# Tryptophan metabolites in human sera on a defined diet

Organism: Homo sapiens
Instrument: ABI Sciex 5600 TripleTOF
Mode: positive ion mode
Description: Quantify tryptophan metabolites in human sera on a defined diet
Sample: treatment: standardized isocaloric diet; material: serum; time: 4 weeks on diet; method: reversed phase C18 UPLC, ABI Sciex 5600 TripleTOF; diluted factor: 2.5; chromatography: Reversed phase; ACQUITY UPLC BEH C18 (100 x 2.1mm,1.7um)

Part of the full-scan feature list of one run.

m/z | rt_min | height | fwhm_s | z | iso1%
53.016 | 17.75 | 2.7e2 | 18 | - | -
55.044 | 17.75 | 2.7e2 | 14 | - | -
54.036 | 17.75 | 9.1e1 | 16 | - | -
118.096 | 17.75 | 8.1e1 | 14 | - | -
51.013 | 17.75 | 5.4e1 | 64 | - | -
52.008 | 17.75 | 3.6e1 | 16 | - | -
123.091 | 17.75 | 2.7e1 | 16 | - | -
160.632 | 17.86 | 3.2e2 | 18 | - | -
270.308 | 17.86 | 2.9e2 | 18 | - | -
212.222 | 17.86 | 1.8e2 | 18 | - | -
376.361 | 17.86 | 1.7e2 | 18 | - | -
184.188 | 17.86 | 9.9e1 | 21 | - | -
142.135 | 17.86 | 6.2e1 | 11 | - | -
100.082 | 17.86 | 3.3e1 | 18 | - | -
286.133 | 17.90 | 1.8e2 | 9 | - | -
226.239 | 17.90 | 1.7e2 | 16 | - | -
198.206 | 17.90 | 1.5e2 | 12 | - | -
165.178 | 17.90 | 9.3e1 | 16 | - | -
240.260 | 17.90 | 7.3e1 | 23 | - | -
491.439 | 17.90 | 6.9e1 | 25 | - | -
156.153 | 17.94 | 8.2e1 | 14 | - | -
237.244 | 17.94 | 7.9e1 | 16 | - | -
255.260 | 17.94 | 6.9e1 | 16 | - | -
191.198 | 17.94 | 4.1e1 | 18 | - | -
228.218 | 17.98 | 1.7e2 | 21 | - | -
221.176 | 17.98 | 1.6e2 | 14 | - | -
287.268 | 18.02 | 7.6e2 | 11 | - | -
235.192 | 18.02 | 1.4e2 | 14 | - | -
336.363 | 18.02 | 1.2e2 | 16 | - | -
429.367 | 18.02 | 6.3e1 | 21 | - | -
413.371 | 18.06 | 9.0e1 | 25 | - | -
92.044 | 18.06 | 4.6e1 | 90 | - | -
257.292 | 18.06 | 4.2e1 | 25 | - | -
427.294 | 18.09 | 8.6e1 | 25 | - | -
92.697 | 18.09 | 4.4e1 | 16 | - | -
148.101 | 18.09 | 3.1e1 | 18 | - | -
177.144 | 18.13 | 6.9e2 | 9 | - | -
353.339 | 18.13 | 3.1e2 | 23 | - | -
349.217 | 18.13 | 1.9e2 | 11 | - | -
342.240 | 18.13 | 1.9e2 | 34 | - | -
214.202 | 18.13 | 1.9e2 | 11 | - | -
393.336 | 18.13 | 1.7e2 | 11 | - | -
383.836 | 18.13 | 1.4e2 | 21 | - | -
381.296 | 18.13 | 1.2e2 | 21 | - | -
480.389 | 18.13 | 1.2e2 | 9 | - | -
280.292 | 18.13 | 1.1e2 | 21 | - | -
381.414 | 18.13 | 1.0e2 | 18 | - | -
283.201 | 18.13 | 9.4e1 | 9 | - | -
431.434 | 18.13 | 9.0e1 | 25 | - | -
315.208 | 18.13 | 8.1e1 | 7 | - | -
383.340 | 18.13 | 8.0e1 | 21 | - | -
239.116 | 18.13 | 7.1e1 | 18 | - | -
371.144 | 18.13 | 6.9e1 | 34 | - | -
300.179 | 18.13 | 6.6e1 | 14 | - | -
257.200 | 18.13 | 5.7e1 | 55 | - | -
397.376 | 18.17 | 1.2e2 | 21 | - | -
436.392 | 18.17 | 5.3e1 | 23 | - | -
407.395 | 18.17 | 5.1e1 | 25 | - | -
99.976 | 18.17 | 4.9e1 | 23 | - | -
271.145 | 18.17 | 2.8e1 | 23 | - | -
96.969 | 18.17 | 2.5e1 | 18 | - | -
457.402 | 18.21 | 2.0e2 | 23 | 1 | 22
291.300 | 18.21 | 1.5e2 | 9 | - | -
391.822 | 18.21 | 1.3e2 | 28 | - | -
367.340 | 18.21 | 7.8e1 | 21 | - | -
496.476 | 18.21 | 7.7e1 | 14 | - | -
341.132 | 18.21 | 5.5e1 | 28 | - | -
213.166 | 18.21 | 5.3e1 | 18 | - | -
303.253 | 18.21 | 5.2e1 | 18 | - | -
215.148 | 18.21 | 3.8e1 | 16 | - | -
178.176 | 18.21 | 3.6e1 | 16 | - | -
496.397 | 18.21 | 2.2e1 | 16 | - | -
356.333 | 18.25 | 1.6e2 | 32 | - | -
400.809 | 18.25 | 1.2e2 | 30 | - | -
342.739 | 18.25 | 9.5e1 | 37 | - | -
410.808 | 18.25 | 7.9e1 | 18 | - | -
408.295 | 18.25 | 7.2e1 | 16 | - | -
359.344 | 18.25 | 6.6e1 | 14 | - | -
220.202 | 18.25 | 5.3e1 | 32 | - | -
406.797 | 18.25 | 3.6e1 | 18 | - | -
97.961 | 18.25 | 3.3e1 | 18 | - | -
105.962 | 18.25 | 3.1e1 | 18 | - | -
158.168 | 18.25 | 2.9e1 | 21 | - | -
88.118 | 18.25 | 2.8e1 | 18 | - | -
380.294 | 18.29 | 1.6e2 | 28 | - | -
381.794 | 18.29 | 7.2e1 | 23 | - | -
345.333 | 18.29 | 6.8e1 | 32 | - | -
320.232 | 18.29 | 5.6e1 | 14 | - | -
491.427 | 18.29 | 4.5e1 | 18 | - | -
382.420 | 18.29 | 4.3e1 | 14 | - | -
352.332 | 18.32 | 1.6e2 | 30 | 2 | 43
143.972 | 18.32 | 4.3e1 | 21 | - | -
122.106 | 18.36 | 7.2e2 | 71 | - | -
315.288 | 18.36 | 1.8e2 | 23 | - | -
150.141 | 18.36 | 1.2e2 | 57 | - | -
349.223 | 18.36 | 8.6e1 | 41 | - | -
313.177 | 18.36 | 7.8e1 | 14 | - | -
350.290 | 18.36 | 7.2e1 | 18 | - | -
407.388 | 18.36 | 5.9e1 | 16 | - | -
199.114 | 18.36 | 5.9e1 | 18 | - | -
299.292 | 18.36 | 5.5e1 | 37 | - | -
187.077 | 18.36 | 4.8e1 | 18 | - | -
188.073 | 18.36 | 4.6e1 | 23 | - | -
229.165 | 18.36 | 3.4e1 | 23 | - | -
226.204 | 18.40 | 7.0e1 | 41 | - | -
164.160 | 18.40 | 5.8e1 | 41 | - | -
150.040 | 18.40 | 4.4e1 | 32 | - | -
295.182 | 18.40 | 3.9e1 | 32 | - | -
357.340 | 18.44 | 8.0e2 | 14 | 1 | 27
339.326 | 18.44 | 3.6e2 | 16 | 1 | 26
371.402 | 18.44 | 6.5e1 | 9 | - | -
325.248 | 18.48 | 4.7e2 | 9 | - | -
265.278 | 18.48 | 4.2e2 | 14 | - | -
211.190 | 18.48 | 3.4e2 | 11 | - | -
225.207 | 18.48 | 3.3e2 | 7 | - | -
179.159 | 18.48 | 3.0e2 | 11 | - | -
193.178 | 18.48 | 2.9e2 | 9 | - | -
207.195 | 18.48 | 2.8e2 | 9 | - | -
197.174 | 18.48 | 2.5e2 | 18 | - | -
185.171 | 18.48 | 2.3e2 | 9 | - | -
125.142 | 18.48 | 2.3e2 | 11 | - | -
183.155 | 18.48 | 2.3e2 | 11 | - | -
111.126 | 18.48 | 2.0e2 | 14 | - | -
165.143 | 18.48 | 1.9e2 | 11 | - | -
199.188 | 18.48 | 1.8e2 | 11 | - | -
322.299 | 18.48 | 1.8e2 | 28 | - | -
221.248 | 18.48 | 1.6e2 | 11 | - | -
97.108 | 18.48 | 1.6e2 | 11 | - | -
169.138 | 18.48 | 1.5e2 | 11 | - | -
161.148 | 18.48 | 1.4e2 | 14 | - | -
393.247 | 18.48 | 1.4e2 | 14 | - | -
157.137 | 18.48 | 1.4e2 | 11 | - | -
167.158 | 18.48 | 1.3e2 | 11 | - | -
239.226 | 18.48 | 1.3e2 | 11 | - | -
151.125 | 18.48 | 1.2e2 | 16 | - | -
181.176 | 18.48 | 1.2e2 | 11 | - | -
147.128 | 18.48 | 1.1e2 | 11 | - | -
109.110 | 18.48 | 1.0e2 | 30 | - | -
153.142 | 18.48 | 1.0e2 | 14 | - | -
91.061 | 18.48 | 1.0e2 | 21 | - | -
143.119 | 18.48 | 9.5e1 | 14 | - | -
123.127 | 18.48 | 9.2e1 | 11 | - | -
155.120 | 18.48 | 8.8e1 | 16 | - | -
125.106 | 18.48 | 8.7e1 | 25 | - | -
133.112 | 18.48 | 8.4e1 | 14 | - | -
203.201 | 18.48 | 7.9e1 | 9 | - | -
304.249 | 18.48 | 7.4e1 | 18 | - | -
137.145 | 18.48 | 5.5e1 | 16 | - | -
237.136 | 18.48 | 5.1e1 | 23 | - | -
81.075 | 18.48 | 5.0e1 | 16 | - | -
137.108 | 18.48 | 4.7e1 | 32 | - | -
93.078 | 18.48 | 4.5e1 | 21 | - | -
56.015 | 18.48 | 4.0e1 | 92 | - | -
414.316 | 18.52 | 7.9e2 | 16 | - | -
366.414 | 18.52 | 7.4e2 | 37 | - | -
371.307 | 18.52 | 7.1e2 | 11 | 2 | 38
399.811 | 18.52 | 6.5e2 | 11 | - | -
337.204 | 18.52 | 5.6e2 | 14 | 1 | 28
246.256 | 18.52 | 5.1e2 | 7 | - | -
447.389 | 18.52 | 4.6e2 | 11 | - | -
390.819 | 18.52 | 3.8e2 | 11 | - | -
217.127 | 18.52 | 3.5e2 | 11 | - | -
319.232 | 18.52 | 3.4e2 | 11 | - | -
479.389 | 18.52 | 3.1e2 | 18 | - | -
279.188 | 18.52 | 3.1e2 | 11 | - | -
411.819 | 18.52 | 2.9e2 | 16 | - | -
424.824 | 18.52 | 2.8e2 | 16 | - | -
256.289 | 18.52 | 2.7e2 | 9 | - | -
371.859 | 18.52 | 2.4e2 | 11 | - | -
353.838 | 18.52 | 2.4e2 | 9 | - | -
447.434 | 18.52 | 2.4e2 | 14 | - | -
398.888 | 18.52 | 2.3e2 | 9 | - | -
397.879 | 18.52 | 2.3e2 | 14 | - | -
385.878 | 18.52 | 2.2e2 | 11 | - | -
189.181 | 18.52 | 2.0e2 | 11 | - | -
412.828 | 18.52 | 2.0e2 | 11 | - | -
367.376 | 18.52 | 1.9e2 | 34 | - | -
380.796 | 18.52 | 1.7e2 | 18 | - | -
296.326 | 18.52 | 1.6e2 | 7 | - | -
308.281 | 18.52 | 1.5e2 | 14 | - | -
221.210 | 18.52 | 1.5e2 | 11 | - | -
239.263 | 18.52 | 1.2e2 | 18 | - | -
165.179 | 18.52 | 1.2e2 | 9 | - | -
430.354 | 18.52 | 1.2e2 | 21 | - | -
121.111 | 18.52 | 9.3e1 | 11 | - | -
250.204 | 18.52 | 8.9e1 | 32 | - | -
301.178 | 18.52 | 7.3e1 | 32 | - | -
83.091 | 18.52 | 6.4e1 | 14 | - | -
372.366 | 18.52 | 5.4e1 | 21 | - | -
369.348 | 18.52 | 5.4e1 | 16 | - | -
351.216 | 18.52 | 5.3e1 | 16 | - | -
145.134 | 18.52 | 5.1e1 | 14 | - | -
496.464 | 18.59 | 6.3e1 | 18 | - | -
277.208 | 18.59 | 3.9e1 | 14 | - | -
457.404 | 18.63 | 1.5e2 | 16 | - | -
393.253 | 18.63 | 6.4e1 | 16 | - | -
273.196 | 18.63 | 6.2e1 | 41 | - | -
279.122 | 18.63 | 5.9e1 | 16 | - | -
355.151 | 18.63 | 5.1e1 | 18 | - | -
235.193 | 18.63 | 4.9e1 | 21 | - | -
